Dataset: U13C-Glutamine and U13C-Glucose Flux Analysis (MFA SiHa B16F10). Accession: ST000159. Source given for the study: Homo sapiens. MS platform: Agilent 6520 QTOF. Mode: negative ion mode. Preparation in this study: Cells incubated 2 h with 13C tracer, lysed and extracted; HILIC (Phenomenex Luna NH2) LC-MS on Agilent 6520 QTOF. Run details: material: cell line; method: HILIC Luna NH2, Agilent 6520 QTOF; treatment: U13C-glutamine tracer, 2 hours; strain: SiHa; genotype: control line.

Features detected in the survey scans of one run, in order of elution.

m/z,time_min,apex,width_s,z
249.019,22.54,1.1e3,12,-
447.268,22.54,9.9e2,10,-
330.900,22.55,2.0e3,48,-
658.794,22.55,1.2e3,21,-
308.840,22.59,1.2e3,7,-
168.962,22.59,1.2e3,68,-
373.864,22.59,1.1e3,24,-
611.789,22.59,9.5e2,31,-
264.007,22.62,1.4e3,23,-
340.892,22.62,1.0e3,38,-
581.811,22.62,9.4e2,38,-
254.903,22.64,1.5e3,8,-
516.802,22.64,1.2e3,8,-
233.046,22.64,1.2e3,12,-
134.970,22.65,1.5e3,42,-
596.810,22.67,2.1e3,37,1
272.088,22.67,1.8e3,59,-
434.971,22.67,1.3e3,99,-
312.986,22.69,1.4e3,24,-
400.860,22.69,1.1e3,11,-
428.839,22.69,1.0e3,16,-
432.266,22.69,9.5e2,17,-
595.789,22.70,1.6e3,44,-
408.828,22.70,1.1e3,16,-
152.931,22.70,1.1e3,47,-
521.844,22.70,9.8e2,9,-
212.912,22.72,3.0e3,116,-
759.776,22.72,9.4e2,11,-
270.929,22.74,2.3e3,7,-
275.881,22.74,1.8e3,49,-
356.995,22.74,1.6e3,284,-
551.817,22.74,1.2e3,21,-
760.765,22.75,1.7e3,41,-
432.831,22.75,1.6e3,80,-
348.858,22.75,1.3e3,7,-
308.840,22.75,9.2e2,7,-
317.894,22.77,1.5e3,10,-
285.050,22.77,1.4e3,13,-
428.837,22.77,9.9e2,56,-
433.294,22.79,1.7e3,35,-
177.036,22.79,1.5e3,53,-
249.019,22.79,9.5e2,7,-
150.940,22.80,1.5e3,40,-
492.801,22.80,1.4e3,77,-
264.009,22.82,1.3e3,53,-
340.899,22.82,1.0e3,11,-
614.778,22.84,1.0e3,13,1
538.800,22.84,9.3e2,24,-
276.927,22.85,1.2e3,47,-
544.846,22.85,1.1e3,40,-
350.861,22.87,2.9e3,89,-
308.836,22.87,1.3e3,36,-
176.977,22.87,1.3e3,31,-
356.848,22.87,9.7e2,81,-
348.861,22.89,1.3e3,5,-
249.015,22.89,1.1e3,9,-
373.861,22.89,9.4e2,16,-
436.970,22.94,2.3e3,311,-
374.855,22.94,2.2e3,117,-
212.915,22.94,1.9e3,10,-
400.863,22.94,1.5e3,13,-
340.898,22.94,1.3e3,15,-
192.069,22.95,1.3e3,87,-
120.038,22.95,9.8e2,24,-
191.021,22.97,9.5e2,20,-
561.810,22.97,9.4e2,38,-
188.902,22.97,9.4e2,51,-
193.054,22.99,1.1e3,37,-
373.866,22.99,1.0e3,18,-
340.894,23.00,1.1e3,6,-
408.822,23.02,9.5e2,17,-
196.992,23.02,9.3e2,27,-
516.808,23.04,1.5e3,4,-
312.985,23.04,1.4e3,39,-
332.875,23.04,1.2e3,18,-
417.868,23.04,1.1e3,9,-
198.955,23.04,1.1e3,15,-
452.824,23.04,1.1e3,41,-
596.815,23.05,2.6e3,24,-
195.031,23.05,1.8e3,56,-
348.857,23.05,1.4e3,25,-
478.837,23.09,1.4e3,69,-
362.898,23.09,1.0e3,19,-
408.821,23.12,9.6e2,8,-
318.147,23.14,1.0e3,22,-
561.813,23.14,9.7e2,27,-
416.267,23.15,1.0e3,66,-
233.042,23.17,1.2e3,9,-
176.924,23.20,1.9e3,7,-
379.908,23.22,1.9e3,279,-
376.856,23.22,1.3e3,58,-
176.979,23.22,1.3e3,10,-
762.765,23.22,1.1e3,56,-
208.933,23.23,1.3e3,32,-
177.039,23.23,9.8e2,8,-
259.921,23.25,3.1e3,69,-
330.899,23.27,1.8e3,76,-
595.796,23.27,1.7e3,42,-
286.911,23.27,1.2e3,102,-
544.849,23.27,1.1e3,24,-
208.071,23.27,1.0e3,35,-
174.059,23.28,2.0e3,150,-
233.045,23.30,1.4e3,13,-
98.952,23.30,1.3e3,99,-
193.053,23.30,1.1e3,35,-
373.860,23.30,9.8e2,8,-
285.097,23.32,1.2e3,65,-
254.957,23.33,1.3e3,31,-
265.003,23.33,1.0e3,25,-
408.831,23.35,1.3e3,7,-
319.887,23.35,1.3e3,53,-
516.819,23.35,1.3e3,7,-
295.889,23.37,1.2e3,52,-
604.813,23.37,1.1e3,60,-
150.942,23.38,1.5e3,60,-
362.895,23.38,1.1e3,17,-
308.839,23.38,1.1e3,11,-
538.803,23.38,1.1e3,39,-
276.879,23.40,1.7e3,52,-
146.033,23.40,9.4e2,8,-
198.953,23.42,1.1e3,51,-
311.091,23.43,1.0e3,36,-
196.994,23.43,9.9e2,9,-
623.821,23.47,1.2e3,146,-
422.861,23.47,1.1e3,113,-
157.124,23.48,1.5e3,4,-
176.976,23.48,1.3e3,26,-
176.926,23.50,2.1e3,35,-
348.861,23.50,1.6e3,30,-
1041.042,23.52,2.2e3,7,-
120.037,23.52,1.5e3,7,-
1030.009,23.52,1.2e3,13,-
141.016,23.52,1.1e3,20,-
691.976,23.52,9.5e2,37,-
208.934,23.53,1.3e3,81,-
376.857,23.53,1.2e3,63,-
762.759,23.53,9.4e2,5,-
330.848,23.55,2.1e3,150,-
276.877,23.55,1.3e3,6,-
786.755,23.55,9.5e2,24,-
593.779,23.55,9.4e2,64,-
543.847,23.55,9.4e2,68,-
373.863,23.57,1.0e3,59,-
264.005,23.57,1.0e3,11,-
312.986,23.62,1.7e3,22,-
275.106,23.63,1.5e3,88,-
314.889,23.63,1.3e3,8,-
416.269,23.67,1.1e3,32,-
276.879,23.68,1.5e3,25,-
561.806,23.68,1.2e3,9,-
150.939,23.70,1.3e3,24,-
340.894,23.70,1.3e3,51,-
521.843,23.70,1.3e3,7,-
285.047,23.72,1.8e3,168,-
193.055,23.72,1.1e3,50,-
308.838,23.73,9.6e2,10,-
475.032,23.73,9.4e2,15,-
1030.014,23.75,1.2e3,13,-
691.971,23.75,1.1e3,13,-
255.231,23.75,9.3e2,10,-
308.074,23.77,1.5e3,18,-
459.830,23.77,1.3e3,97,-
254.956,23.77,1.2e3,19,-
285.099,23.77,9.9e2,12,-
264.009,23.77,9.6e2,5,-
562.825,23.78,9.2e2,14,-
273.883,23.80,2.0e3,65,-
611.789,23.80,1.1e3,30,-
449.291,23.80,9.8e2,9,-
597.814,23.82,1.2e3,11,-
428.836,23.82,1.0e3,71,-
736.768,23.82,9.6e2,80,-
195.910,23.85,2.1e3,5,-
544.846,23.85,1.5e3,112,-
622.822,23.87,2.4e3,252,-
581.814,23.87,1.5e3,168,-
285.093,23.87,9.5e2,13,-
390.857,23.88,9.5e2,7,-
259.919,23.90,3.2e3,15,-
317.891,23.90,1.5e3,118,-
168.962,23.90,1.3e3,37,-
254.960,23.90,1.2e3,8,-
604.812,23.90,1.2e3,82,-
208.072,23.90,1.2e3,15,-
275.105,23.90,1.0e3,14,-
175.957,23.92,9.7e2,8,-
433.294,23.92,9.7e2,48,-
195.906,23.93,2.2e3,8,-
146.033,23.93,1.0e3,15,-
176.896,23.95,2.3e3,19,-
314.887,23.95,1.6e3,22,-
699.794,23.95,1.6e3,206,-
208.071,23.95,1.3e3,66,-
742.756,23.95,1.2e3,92,-
275.880,23.97,2.0e3,69,-
478.837,23.97,1.7e3,51,-
348.860,23.97,1.3e3,15,-
314.881,23.98,1.3e3,10,-
434.974,23.98,1.2e3,24,1
452.826,24.00,1.1e3,31,-
260.917,24.02,2.5e3,12,-
212.915,24.02,1.8e3,38,-
682.790,24.03,2.9e3,246,1
640.781,24.03,2.1e3,253,1
233.043,24.03,1.3e3,23,-
208.073,24.03,1.2e3,7,-
264.007,24.03,9.9e2,17,-
562.824,24.05,1.0e3,23,-
168.965,24.05,9.5e2,6,-
621.824,24.07,1.6e3,142,-
211.913,24.07,9.9e2,37,-
538.801,24.08,9.6e2,8,-
195.909,24.10,2.2e3,10,-
358.879,24.10,1.6e3,137,1
308.077,24.10,1.4e3,77,-
598.819,24.10,1.2e3,150,-
340.898,24.10,1.1e3,8,-
350.910,24.12,1.2e3,6,-
630.793,24.12,1.2e3,147,-
275.883,24.13,1.6e3,20,-
491.800,24.13,1.5e3,35,-
175.957,24.13,1.1e3,47,-
442.870,24.17,2.9e3,284,-
319.887,24.17,1.7e3,65,-
559.809,24.18,1.3e3,103,-
449.288,24.18,9.8e2,35,-
561.816,24.20,1.3e3,33,-
168.963,24.20,1.2e3,15,-
196.991,24.20,9.8e2,12,-
254.906,24.22,1.9e3,12,-
459.832,24.22,1.4e3,73,-
491.806,24.22,1.0e3,9,-
271.881,24.22,1.0e3,60,-
521.847,24.23,1.3e3,94,-
285.099,24.23,1.1e3,20,-
595.792,24.27,1.7e3,5,-
157.123,24.27,9.6e2,24,-
312.985,24.28,1.8e3,66,-
759.769,24.28,1.7e3,248,-
168.965,24.28,1.3e3,27,-
864.738,24.28,1.2e3,231,-
177.038,24.28,1.2e3,53,-
392.853,24.28,1.0e3,9,-
390.814,24.28,9.4e2,12,-
317.890,24.30,1.4e3,57,-
804.766,24.30,9.7e2,91,-
350.860,24.32,2.1e3,80,-
597.820,24.32,1.7e3,101,-
698.753,24.32,1.2e3,18,-
478.838,24.33,1.8e3,148,1
434.970,24.33,1.4e3,79,-
408.823,24.33,1.0e3,11,-
478.837,24.35,1.5e3,19,-
150.942,24.35,1.3e3,15,-
561.811,24.38,1.2e3,11,-
320.886,24.38,1.1e3,113,-
559.808,24.40,1.2e3,75,-
521.846,24.42,1.2e3,149,1
332.882,24.42,1.2e3,9,-
452.823,24.42,1.1e3,21,-
253.021,24.43,1.9e3,109,-
595.799,24.43,1.9e3,12,-
195.031,24.43,1.4e3,42,-
276.927,24.43,1.2e3,49,-
543.848,24.43,1.1e3,72,-
701.798,24.47,1.5e3,230,-
332.886,24.47,1.4e3,7,-
551.816,24.47,1.3e3,78,-
330.849,24.48,1.8e3,20,-
340.895,24.48,1.2e3,44,-
255.235,24.50,1.1e3,24,-
681.792,24.52,2.0e3,231,-
698.764,24.52,9.5e2,8,-
408.822,24.53,1.1e3,17,-
332.879,24.55,1.5e3,15,-
264.007,24.55,1.1e3,42,-
339.896,24.57,2.9e3,172,-
700.797,24.57,2.2e3,235,-
176.927,24.57,1.8e3,9,-
330.896,24.57,1.3e3,10,-
1041.044,24.57,1.1e3,10,-
198.954,24.57,1.1e3,37,-
285.099,24.58,1.3e3,24,-
295.888,24.58,1.3e3,39,-
684.787,24.58,1.2e3,225,-
177.042,24.58,9.8e2,9,-
273.884,24.60,1.8e3,74,-
193.055,24.60,9.7e2,20,-
276.929,24.62,1.5e3,31,-
562.821,24.62,9.3e2,7,-
253.022,24.63,1.5e3,10,-
595.795,24.65,1.9e3,53,-
212.914,24.65,1.7e3,30,-
516.820,24.65,1.3e3,7,-
597.818,24.67,1.5e3,13,-
330.902,24.67,1.4e3,9,-
561.814,24.67,1.2e3,11,-
348.862,24.67,1.1e3,19,-
417.871,24.67,1.0e3,101,-
176.977,24.68,1.3e3,18,-
314.882,24.70,1.8e3,14,-
265.003,24.70,9.6e2,25,-
195.034,24.72,1.5e3,14,-
192.069,24.72,1.1e3,12,-
501.839,24.73,2.8e3,266,-
374.855,24.73,1.9e3,61,-
761.767,24.73,1.6e3,241,-
350.907,24.73,1.2e3,4,-
392.852,24.73,1.1e3,8,-
698.762,24.73,1.1e3,7,-
233.042,24.75,1.4e3,12,-
318.150,24.75,9.7e2,38,-
639.783,24.78,2.3e3,268,-
865.739,24.78,9.8e2,192,-
196.994,24.78,9.5e2,12,-
699.787,24.83,1.2e3,8,-
812.747,24.83,1.1e3,103,-
492.800,24.85,1.4e3,62,-
312.987,24.87,1.6e3,22,-
340.893,24.87,1.4e3,21,-
168.966,24.87,1.0e3,10,-
362.896,24.87,1.0e3,78,-
778.772,24.87,9.5e2,51,-
392.851,24.87,9.4e2,21,-
314.879,24.88,2.0e3,12,-
176.977,24.90,1.2e3,15,-
690.762,24.90,9.2e2,99,-
760.767,24.92,2.5e3,237,-
314.885,24.92,1.4e3,9,-
373.863,24.92,1.1e3,61,-
538.808,24.92,1.0e3,13,-
502.837,24.93,2.2e3,249,1
176.926,24.93,2.1e3,22,-
422.862,24.93,9.8e2,44,-
657.792,24.95,2.6e3,256,-
255.232,24.95,1.1e3,23,-
733.769,24.97,1.2e3,153,-
177.039,24.97,1.2e3,66,-
516.818,24.98,1.5e3,6,-
254.957,24.98,1.5e3,30,-
350.906,24.98,1.0e3,8,-
195.909,25.00,2.1e3,51,-
233.043,25.00,1.4e3,13,-
285.095,25.00,1.2e3,51,-
195.031,25.00,1.2e3,37,-
717.759,25.00,1.0e3,65,-
762.765,25.02,1.2e3,194,-
356.847,25.02,9.4e2,27,-
582.811,25.02,9.4e2,126,-
134.972,25.03,1.4e3,37,-
683.790,25.05,1.6e3,114,-
253.022,25.05,1.6e3,16,-
381.905,25.07,1.3e3,117,-
350.914,25.07,1.3e3,5,-
175.955,25.07,1.0e3,21,-
340.898,25.08,1.2e3,6,-
198.955,25.08,1.1e3,79,-
253.019,25.10,2.6e3,17,-
254.959,25.10,1.5e3,6,-
330.997,25.12,1.2e3,27,-
276.925,25.12,1.1e3,11,-
516.814,25.13,1.8e3,16,-
838.744,25.13,1.4e3,236,-
597.815,25.13,1.4e3,27,-
561.815,25.13,1.2e3,16,-
295.891,25.15,1.1e3,14,-
428.838,25.15,9.9e2,23,-
837.747,25.15,9.6e2,225,-
286.912,25.17,1.2e3,73,-
655.793,25.18,2.5e3,230,-
595.789,25.18,2.1e3,12,-
270.931,25.18,1.4e3,11,-
348.860,25.18,1.2e3,24,-
698.757,25.18,1.1e3,24,-
623.821,25.18,1.0e3,61,-
212.916,25.20,1.2e3,21,-
742.757,25.22,1.1e3,119,-
255.234,25.22,1.1e3,31,-
264.006,25.23,1.4e3,17,-
350.909,25.23,1.3e3,7,-
452.825,25.27,1.2e3,110,-
174.059,25.28,1.9e3,83,-
176.978,25.28,1.2e3,13,-
175.958,25.28,1.2e3,10,-
561.808,25.28,1.1e3,11,-
252.921,25.28,9.6e2,25,-
621.824,25.30,1.2e3,35,-
276.927,25.30,1.2e3,51,-
150.941,25.32,1.1e3,51,-
356.849,25.32,1.0e3,35,-
192.066,25.32,9.3e2,7,-
392.850,25.33,1.2e3,12,-
736.768,25.33,1.1e3,113,-
348.862,25.33,1.1e3,4,-
314.881,25.35,1.7e3,7,-
192.069,25.37,1.0e3,53,-
551.818,25.38,1.6e3,24,-
654.755,25.38,1.1e3,20,-
150.938,25.40,1.2e3,18,-
561.816,25.40,1.2e3,34,-
